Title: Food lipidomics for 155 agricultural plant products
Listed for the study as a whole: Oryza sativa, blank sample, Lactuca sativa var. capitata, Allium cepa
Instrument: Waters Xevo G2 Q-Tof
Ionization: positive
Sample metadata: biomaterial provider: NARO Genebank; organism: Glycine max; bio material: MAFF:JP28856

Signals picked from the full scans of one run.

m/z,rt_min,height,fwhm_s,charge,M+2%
318.192,2.50,8.4e2,7,-,-
241.147,2.50,6.6e2,2,-,-
336.327,2.50,6.3e2,2,-,-
195.120,2.50,9.1e2,2,-,-
239.125,2.51,1.1e3,2,-,-
255.160,2.52,1.5e3,13,-,-
269.177,2.52,7.5e2,4,-,-
173.080,2.52,7.3e2,2,-,-
269.134,2.52,6.1e2,3,-,-
251.184,2.52,1.3e3,3,-,-
566.380,2.52,7.2e2,6,-,-
155.107,2.52,1.6e3,9,-,-
271.272,2.52,8.6e2,6,-,-
311.181,2.52,8.5e2,5,-,-
201.116,2.52,7.6e2,3,-,-
127.079,2.52,6.2e2,2,-,-
195.098,2.52,5.7e2,3,-,-
190.959,2.53,1.5e3,20,-,-
267.148,2.53,1.0e3,2,-,-
256.259,2.53,6.1e2,2,-,-
211.134,2.53,2.2e3,47,-,-
157.085,2.53,1.3e3,5,-,-
167.110,2.53,1.3e3,2,-,-
379.285,2.53,8.7e2,3,-,-
146.981,2.53,8.1e2,4,-,-
170.091,2.53,5.9e2,1,-,-
137.099,2.54,1.1e3,2,-,-
601.415,2.54,9.0e2,3,-,-
280.160,2.54,7.3e2,2,-,-
253.137,2.54,5.8e2,1,-,-
241.109,2.54,5.6e2,1,-,-
353.339,2.54,1.3e3,4,-,-
171.103,2.54,9.6e2,5,-,-
354.337,2.55,1.1e3,3,-,-
267.158,2.55,8.8e2,3,-,-
331.280,2.55,8.5e2,3,-,-
244.155,2.55,8.2e2,5,-,-
246.169,2.55,8.0e2,6,-,-
215.127,2.55,7.1e2,2,-,-
255.123,2.55,7.0e2,3,-,-
602.421,2.55,5.9e2,4,-,-
227.202,2.55,8.4e2,5,-,-
155.112,2.55,8.4e2,3,-,-
223.131,2.55,7.5e2,3,-,-
251.130,2.55,6.6e2,5,-,-
600.420,2.56,1.6e3,2,-,-
171.150,2.56,1.4e3,14,-,-
353.268,2.56,1.1e3,3,-,-
262.164,2.56,8.9e2,11,-,-
239.130,2.56,7.9e2,2,-,-
302.192,2.56,6.5e2,5,-,-
271.192,2.56,7.3e2,4,-,-
318.186,2.56,6.7e2,1,-,-
183.104,2.56,1.6e3,4,-,-
282.277,2.57,1.2e3,2,-,-
211.095,2.57,9.5e2,2,-,-
213.115,2.57,8.9e2,3,-,-
197.154,2.57,6.3e2,8,-,-
195.103,2.57,5.8e2,8,-,-
229.141,2.58,1.0e3,4,-,-
283.264,2.58,8.6e2,3,-,-
195.122,2.58,6.5e2,2,-,-
280.161,2.58,6.1e2,3,-,-
199.168,2.58,6.2e2,2,-,-
213.153,2.58,6.2e2,3,-,-
257.215,2.58,6.1e2,3,-,-
205.086,2.59,1.7e3,5,-,-
169.121,2.59,7.7e2,4,-,-
674.457,2.59,7.4e2,1,-,-
225.117,2.59,7.3e2,2,-,-
195.134,2.59,1.3e3,4,-,-
101.061,2.59,7.8e2,5,-,-
139.075,2.59,6.5e2,7,-,-
239.095,2.59,6.4e2,1,-,-
181.124,2.59,5.9e2,6,-,-
187.096,2.60,9.2e2,10,-,-
119.089,2.60,8.4e2,2,-,-
293.173,2.60,6.1e2,4,-,-
201.114,2.60,1.3e3,4,-,-
244.159,2.60,9.5e2,3,-,-
288.178,2.60,9.4e2,4,-,-
237.146,2.60,7.6e2,3,-,-
185.081,2.60,6.3e2,6,-,-
303.284,2.60,5.7e2,3,-,-
594.405,2.61,9.2e2,2,-,-
155.071,2.61,6.2e2,3,-,-
405.259,2.61,5.7e2,3,-,-
209.118,2.61,1.0e3,5,-,-
243.124,2.61,9.9e2,6,-,-
157.088,2.61,1.0e3,6,-,-
269.142,2.61,6.6e2,4,-,-
211.096,2.62,1.3e3,2,-,-
255.162,2.62,1.1e3,3,-,-
269.175,2.62,7.4e2,5,-,-
812.531,2.62,6.5e2,1,-,-
227.199,2.62,6.5e2,4,-,-
488.230,2.62,6.2e2,2,-,-
548.200,2.62,6.0e2,2,-,-
229.145,2.62,1.1e3,6,-,-
195.139,2.62,9.4e2,2,-,-
251.125,2.62,8.3e2,4,-,-
195.122,2.63,8.5e2,3,-,-
237.178,2.63,8.2e2,3,-,-
229.109,2.63,8.0e2,3,-,-
241.138,2.63,7.6e2,3,-,-
215.130,2.63,6.0e2,9,-,-
257.143,2.63,5.7e2,2,-,-
271.157,2.64,1.0e3,2,-,-
217.092,2.64,6.9e2,2,-,-
111.080,2.64,6.5e2,2,-,-
227.204,2.64,7.1e2,3,-,-
229.200,2.64,6.7e2,3,-,-
229.104,2.64,6.2e2,5,-,-
239.161,2.64,5.6e2,3,-,-
253.143,2.65,1.1e3,3,-,-
225.112,2.65,1.0e3,9,-,-
129.100,2.65,8.4e2,4,-,-
288.182,2.65,8.2e2,4,-,-
309.228,2.65,6.1e2,2,-,-
139.049,2.65,1.2e3,2,-,-
213.113,2.65,1.2e3,13,-,-
241.099,2.65,8.5e2,2,-,-
257.136,2.65,7.6e2,2,-,-
114.093,2.65,6.8e2,2,-,-
149.932,2.66,2.2e3,22,-,-
271.275,2.66,1.1e3,19,-,-
395.368,2.66,1.1e3,2,-,-
272.153,2.66,7.4e2,2,-,-
357.299,2.66,1.3e3,2,-,-
274.163,2.66,9.4e2,2,-,-
193.147,2.66,7.6e2,3,-,-
280.167,2.66,5.8e2,3,-,-
379.280,2.67,1.0e3,3,-,-
396.368,2.67,7.8e2,2,-,-
318.190,2.67,6.5e2,3,-,-
151.097,2.67,6.0e2,14,-,-
246.172,2.67,8.2e2,5,-,-
353.343,2.67,7.8e2,4,-,-
165.093,2.67,6.8e2,4,-,-
395.354,2.67,6.6e2,2,-,-
302.197,2.67,5.5e2,3,-,-
239.124,2.68,8.4e2,5,-,-
374.327,2.68,7.3e2,2,-,-
395.257,2.68,6.3e2,1,-,-
213.109,2.68,9.4e2,2,-,-
380.283,2.68,7.6e2,2,-,-
374.321,2.68,7.2e2,3,-,-
626.457,2.68,7.1e2,1,-,-
357.306,2.69,8.0e2,2,-,-
155.108,2.69,1.7e3,13,1,-
171.152,2.69,1.1e3,2,-,-
139.044,2.69,6.5e2,1,-,-
139.052,2.69,9.1e2,3,-,-
269.139,2.69,7.7e2,6,-,-
193.121,2.69,6.5e2,5,-,-
101.061,2.69,6.4e2,2,-,-
280.162,2.69,5.8e2,3,-,-
197.157,2.69,5.7e2,3,-,-
229.112,2.69,5.6e2,3,-,-
181.122,2.70,7.6e2,1,-,-
788.536,2.70,7.5e2,1,-,-
338.341,2.70,7.4e2,1,-,-
566.379,2.70,5.9e2,4,-,-
163.136,2.71,8.3e2,1,-,-
115.076,2.71,7.9e2,6,-,-
170.127,2.71,1.9e3,2,-,-
197.117,2.71,1.2e3,12,-,-
293.206,2.71,6.6e2,3,-,-
592.440,2.71,6.2e2,2,-,-
119.087,2.72,1.0e3,2,-,-
201.113,2.72,9.9e2,6,-,-
185.082,2.72,8.7e2,3,-,-
134.117,2.72,6.3e2,2,-,-
815.562,2.72,1.5e3,4,-,-
283.261,2.72,1.2e3,4,-,-
255.157,2.72,9.9e2,5,-,-
229.139,2.72,8.7e2,3,-,-
258.133,2.72,5.8e2,2,-,-
171.148,2.73,1.3e3,10,-,-
243.122,2.73,1.0e3,2,-,-
241.111,2.73,7.4e2,2,-,-
244.158,2.73,8.7e2,8,-,-
816.576,2.73,8.3e2,3,-,-
197.082,2.73,6.1e2,3,-,-
195.105,2.73,6.1e2,2,-,-
153.093,2.73,1.1e3,3,-,-
283.154,2.73,8.4e2,1,-,-
181.089,2.73,6.1e2,2,-,-
188.959,2.74,1.5e3,10,-,-
185.118,2.74,1.1e3,18,-,-
245.136,2.74,8.0e2,8,-,-
169.123,2.74,5.9e2,3,-,-
304.173,2.74,5.7e2,3,-,-
195.140,2.74,1.1e3,1,-,-
283.266,2.74,8.0e2,3,-,-
199.097,2.74,6.8e2,5,-,-
269.174,2.74,6.7e2,4,-,-
391.283,2.75,1.8e3,22,-,-
338.339,2.75,1.2e3,2,-,-
269.247,2.75,1.1e3,10,-,-
185.078,2.75,7.6e2,2,-,-
225.150,2.75,6.5e2,6,-,-
151.099,2.75,6.2e2,1,-,-
213.151,2.75,9.5e2,3,-,-
253.142,2.75,8.2e2,6,-,-
111.083,2.75,7.1e2,3,-,-
199.173,2.75,6.7e2,2,-,-
678.464,2.75,6.2e2,3,-,-
155.075,2.75,6.0e2,5,-,-
123.082,2.76,1.7e3,8,-,-
794.523,2.76,1.6e3,4,-,-
157.086,2.76,1.4e3,5,-,-
239.129,2.76,9.7e2,12,-,-
262.166,2.76,8.3e2,3,-,-
898.780,2.76,6.1e2,3,-,-
319.202,2.76,6.0e2,1,-,-
183.102,2.76,2.0e3,16,-,-
288.181,2.76,7.7e2,5,-,-
246.172,2.76,6.3e2,2,-,-
171.102,2.77,1.1e3,12,-,-
179.109,2.77,9.2e2,4,-,-
257.141,2.77,7.1e2,2,-,-
269.133,2.77,6.8e2,1,-,-
276.151,2.77,5.7e2,3,-,-
311.292,2.77,1.1e3,5,-,-
226.182,2.77,1.0e3,2,-,-
794.533,2.77,1.5e3,3,-,-
211.097,2.77,1.4e3,7,-,-
260.150,2.77,9.8e2,3,-,-
211.171,2.77,7.8e2,4,-,-
175.148,2.77,7.1e2,2,-,-
601.427,2.77,6.2e2,3,1,-
143.106,2.77,5.9e2,2,-,-
444.380,2.78,1.2e3,3,-,-
139.076,2.78,8.0e2,11,-,-
187.098,2.78,7.3e2,5,-,-
601.414,2.78,6.8e2,5,-,-
223.133,2.78,6.6e2,2,-,-
193.157,2.78,5.9e2,2,-,-
170.130,2.78,2.0e3,71,-,-
830.547,2.78,1.9e3,6,-,-
408.308,2.78,1.5e3,3,-,-
173.134,2.78,1.4e3,2,-,-
243.121,2.79,6.2e2,4,-,-
431.385,2.79,5.9e2,2,-,-
391.279,2.79,1.8e3,3,-,-
190.956,2.79,1.6e3,3,-,-
795.499,2.79,6.4e2,3,-,-
127.077,2.79,6.1e2,11,-,-
195.134,2.80,1.2e3,1,-,-
276.146,2.80,8.4e2,2,-,-
318.189,2.80,6.5e2,8,-,-
119.092,2.80,5.8e2,5,-,-
316.173,2.80,5.7e2,2,-,-
395.365,2.80,2.2e3,3,-,-
338.340,2.80,1.4e3,2,-,-
225.110,2.80,1.2e3,2,-,-
255.154,2.80,7.1e2,3,-,-
255.121,2.80,6.2e2,1,-,-
384.345,2.81,2.1e3,10,1,-
123.079,2.81,8.7e2,2,-,-
269.137,2.81,7.7e2,2,-,-
193.125,2.81,7.0e2,6,-,-
816.570,2.81,6.8e2,2,-,-
165.091,2.81,5.9e2,4,-,-
167.107,2.81,1.1e3,27,-,-
255.235,2.81,6.4e2,3,-,-
830.530,2.81,8.8e2,3,-,-
123.118,2.81,8.1e2,2,-,-
288.180,2.81,7.5e2,1,-,-
209.125,2.81,7.3e2,2,-,-
229.145,2.82,1.1e3,6,-,-
896.764,2.82,7.9e2,4,-,-
284.296,2.82,6.9e2,6,-,-
831.563,2.82,1.3e3,2,-,-
396.368,2.82,1.3e3,2,-,-
209.118,2.82,8.5e2,5,-,-
274.164,2.82,7.8e2,5,-,-
253.145,2.83,8.5e2,5,-,-
179.112,2.83,6.2e2,4,-,-
213.148,2.83,7.8e2,6,-,-
255.127,2.83,7.3e2,1,-,-
169.121,2.84,7.4e2,2,-,-
151.096,2.84,7.4e2,4,-,-
262.167,2.84,7.0e2,6,-,-
304.178,2.84,6.0e2,12,-,-
201.113,2.84,1.2e3,7,-,-
255.158,2.84,1.2e3,7,-,-
311.294,2.84,9.5e2,2,1,-
151.099,2.84,6.0e2,6,-,-
385.357,2.84,6.0e2,2,-,-
328.320,2.85,1.3e3,2,-,-
244.154,2.85,9.4e2,5,-,-
151.074,2.85,7.6e2,1,-,-
260.149,2.85,1.3e3,2,-,-
790.554,2.85,7.1e2,1,-,-
246.173,2.86,6.7e2,2,-,-
187.101,2.86,6.1e2,2,-,-
458.377,2.86,6.6e2,2,-,-
271.186,2.86,6.5e2,1,-,-
830.559,2.87,1.1e3,2,-,-
241.145,2.87,8.5e2,5,-,-
211.133,2.87,1.5e3,3,-,-
171.150,2.87,1.3e3,10,-,-
225.111,2.88,9.9e2,4,-,-
814.546,2.88,8.5e2,4,-,-
601.420,2.88,1.0e3,2,-,-
149.926,2.88,9.0e2,2,-,-
169.126,2.88,7.8e2,3,-,-
244.159,2.88,7.5e2,2,-,-
311.299,2.88,6.5e2,2,-,-
144.982,2.89,1.5e3,5,-,-
213.147,2.89,6.2e2,2,-,-
188.960,2.89,1.6e3,21,-,-
205.088,2.89,1.0e3,8,-,-
245.142,2.89,6.8e2,2,-,-
288.182,2.89,6.1e2,4,-,-
195.130,2.89,9.0e2,2,-,-
283.151,2.89,6.2e2,2,-,-
241.105,2.89,6.0e2,4,-,-
392.293,2.89,5.9e2,4,-,-
213.114,2.90,1.1e3,5,-,-
257.139,2.90,7.1e2,6,-,-
258.169,2.90,6.0e2,3,-,-
255.125,2.91,6.0e2,4,-,-
199.171,2.91,5.8e2,3,-,-
229.140,2.91,1.1e3,3,-,-
790.560,2.91,9.7e2,4,-,-
167.104,2.91,6.5e2,2,-,-
246.166,2.92,7.8e2,2,-,-
226.182,2.92,7.6e2,2,-,-
239.130,2.92,7.3e2,6,-,-
130.161,2.92,5.9e2,2,-,-
201.116,2.92,5.9e2,2,-,-
244.192,2.92,2.2e3,4,-,-
251.182,2.92,1.3e3,4,-,-
179.103,2.92,9.5e2,4,-,-
187.100,2.92,8.8e2,2,-,-
193.146,2.92,8.8e2,7,-,-
612.480,2.92,8.0e2,3,-,-
211.174,2.92,7.8e2,2,-,-
173.136,2.92,6.4e2,2,-,-
211.133,2.92,1.5e3,2,-,-
188.956,2.92,1.4e3,3,-,-
444.376,2.92,9.0e2,4,-,-
408.308,2.92,7.4e2,4,-,-
251.161,2.92,7.1e2,3,-,-
424.277,2.92,6.9e2,3,-,-
209.118,2.93,8.2e2,5,-,-
209.155,2.93,7.5e2,3,-,-
271.159,2.93,7.3e2,5,-,-
197.155,2.93,7.1e2,11,-,-
199.099,2.93,6.8e2,3,-,-
271.272,2.93,6.0e2,4,-,-
198.188,2.93,6.0e2,3,-,-
384.345,2.93,1.3e3,3,-,-
255.196,2.93,8.5e2,4,-,-
246.170,2.93,8.0e2,10,-,-
244.155,2.93,7.8e2,7,-,-
195.139,2.93,6.5e2,7,-,-
151.097,2.95,8.0e2,3,-,-
318.187,2.95,7.7e2,4,-,-
816.574,2.95,6.1e2,4,-,-
111.084,2.96,8.0e2,4,-,-
181.124,2.96,7.1e2,4,-,-
283.149,2.96,6.4e2,4,-,-
211.135,2.96,1.5e3,4,-,-
211.098,2.96,1.3e3,3,-,-
225.113,2.96,9.9e2,9,-,-
239.134,2.96,8.9e2,6,-,-
119.091,2.96,8.1e2,4,-,-
129.105,2.96,6.3e2,6,-,-
133.100,2.96,5.9e2,3,-,-
271.191,2.96,5.8e2,7,-,-
213.147,2.97,8.7e2,3,-,-
144.980,2.97,7.4e2,4,-,-
241.145,2.97,7.3e2,6,-,-
169.123,2.97,6.0e2,2,-,-
185.118,2.98,1.1e3,11,-,-
167.108,2.98,9.9e2,4,-,-
171.104,2.98,9.6e2,3,-,-
109.067,2.98,7.0e2,2,-,-
227.202,2.98,6.3e2,9,-,-
615.430,2.98,5.8e2,5,-,-
237.151,2.98,5.7e2,7,-,-
818.521,2.99,1.2e3,4,-,-
246.174,2.99,8.2e2,4,-,-
419.315,2.99,7.7e2,9,-,-
245.144,2.99,7.4e2,4,-,-
225.153,2.99,7.1e2,4,-,-
898.777,2.99,6.0e2,3,-,-
185.123,2.99,5.7e2,4,-,-
255.162,3.00,1.1e3,5,-,-
115.077,3.01,6.5e2,16,-,-
137.098,3.01,6.3e2,9,-,-
806.552,3.01,1.0e3,1,-,-
286.165,3.01,1.0e3,4,-,-
205.087,3.01,9.5e2,6,-,-
223.138,3.01,8.2e2,6,-,-
213.154,3.01,6.9e2,4,-,-
